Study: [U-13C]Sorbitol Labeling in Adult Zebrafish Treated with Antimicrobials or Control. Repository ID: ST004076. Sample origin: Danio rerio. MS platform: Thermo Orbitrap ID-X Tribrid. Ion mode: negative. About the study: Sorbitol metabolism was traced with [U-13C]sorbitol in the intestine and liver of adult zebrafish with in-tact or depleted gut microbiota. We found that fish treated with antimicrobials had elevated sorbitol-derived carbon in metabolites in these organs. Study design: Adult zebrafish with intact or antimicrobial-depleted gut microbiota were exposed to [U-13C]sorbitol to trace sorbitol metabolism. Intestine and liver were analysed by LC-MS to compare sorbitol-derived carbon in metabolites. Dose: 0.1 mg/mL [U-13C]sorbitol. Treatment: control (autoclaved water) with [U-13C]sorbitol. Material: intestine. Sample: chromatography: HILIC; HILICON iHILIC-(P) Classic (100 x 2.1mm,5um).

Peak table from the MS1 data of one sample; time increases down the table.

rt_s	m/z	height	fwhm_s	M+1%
148	596.287	1.3e4	8	-
148	87.045	1.2e4	11	-
148	161.082	9.5e3	6	-
148	519.260	7.3e3	8	-
148	513.272	6.9e3	11	-
148	261.043	5.9e3	5	-
148	266.589	4.9e3	5	-
148	396.348	4.3e3	9	-
148	156.005	4.1e3	6	-
148	191.107	3.9e3	3	-
149	514.303	5.3e4	9	-
149	172.098	4.1e4	6	8
149	194.049	1.2e4	4	-
149	284.267	7.7e3	12	-
149	98.025	4.6e3	7	-
149	254.015	4.6e3	3	-
149	564.159	4.1e3	3	-
149	85.029	5.8e4	6	-
149	356.171	1.2e4	10	-
149	294.179	5.2e3	11	-
149	316.167	4.1e3	2	-
150	300.055	1.9e4	6	-
150	417.322	1.4e4	18	-
150	112.987	6.4e3	3	-
150	597.291	4.4e3	5	-
150	352.213	4.1e3	6	-
150	125.900	1.1e4	12	-
150	141.019	8.3e3	4	-
150	248.096	6.4e3	9	-
151	570.347	2.0e4	7	30
151	328.177	1.6e4	8	35
151	532.313	9.5e3	2	-
151	124.041	5.2e3	2	-
151	404.338	4.0e3	10	-
151	114.936	1.3e4	10	-
151	180.030	1.1e4	32	-
151	159.066	1.1e4	9	-
151	171.102	6.5e3	15	-
151	470.276	5.4e3	7	-
152	407.280	9.2e4	8	20
152	467.301	6.6e4	8	26
152	263.070	1.8e4	6	-
152	135.045	1.5e4	8	-
152	257.990	1.2e4	6	-
152	558.374	7.5e3	7	-
152	151.043	6.2e3	6	-
152	210.088	4.0e3	6	-
152	255.233	6.9e4	68	-
152	127.040	2.5e4	7	-
153	123.902	3.5e4	11	-
153	219.077	7.9e3	7	-
153	111.009	4.6e3	14	-
153	162.982	3.6e4	42	-
153	225.051	1.3e4	6	16
153	91.055	1.1e4	6	-
154	114.937	6.3e3	4	-
154	300.193	5.0e3	9	-
154	503.268	4.7e3	9	-
155	129.056	1.2e5	15	-
155	160.043	7.5e3	6	-
155	221.066	4.9e3	6	-
155	357.101	4.0e3	6	-
155	141.019	8.0e3	13	-
155	357.214	5.5e3	8	-
155	252.572	5.4e3	7	-
156	384.185	9.7e3	7	36
156	118.993	5.5e3	4	-
156	299.007	5.5e3	6	-
156	252.574	4.3e3	3	-
157	96.960	8.1e4	4	-
158	390.323	7.7e4	16	19
158	99.009	8.3e3	13	-
158	530.279	5.4e3	9	-
158	165.041	4.9e3	7	-
159	243.011	4.4e3	2	-
160	215.049	9.8e3	20	15
160	204.981	4.2e3	6	-
160	233.032	5.0e3	3	-
161	103.040	8.2e3	5	-
161	215.051	7.0e3	8	21
161	115.077	4.0e3	6	-
163	465.323	4.2e4	9	26
163	308.117	6.0e3	13	-
163	99.009	1.2e4	4	-
163	467.265	4.6e3	11	-
163	279.234	4.4e3	5	-
164	180.031	5.2e3	8	-
164	190.056	5.9e3	4	-
166	129.056	6.3e4	5	-
166	117.058	8.0e3	13	-
166	121.032	7.3e3	9	-
166	117.058	5.5e3	7	-
166	71.014	1.8e4	6	-
167	151.043	4.7e3	8	-
167	230.012	1.5e4	8	-
168	190.054	1.4e4	7	-
168	246.007	9.2e3	7	12
168	224.059	7.4e3	8	-
168	133.050	5.9e3	12	-
169	263.013	1.0e4	7	12
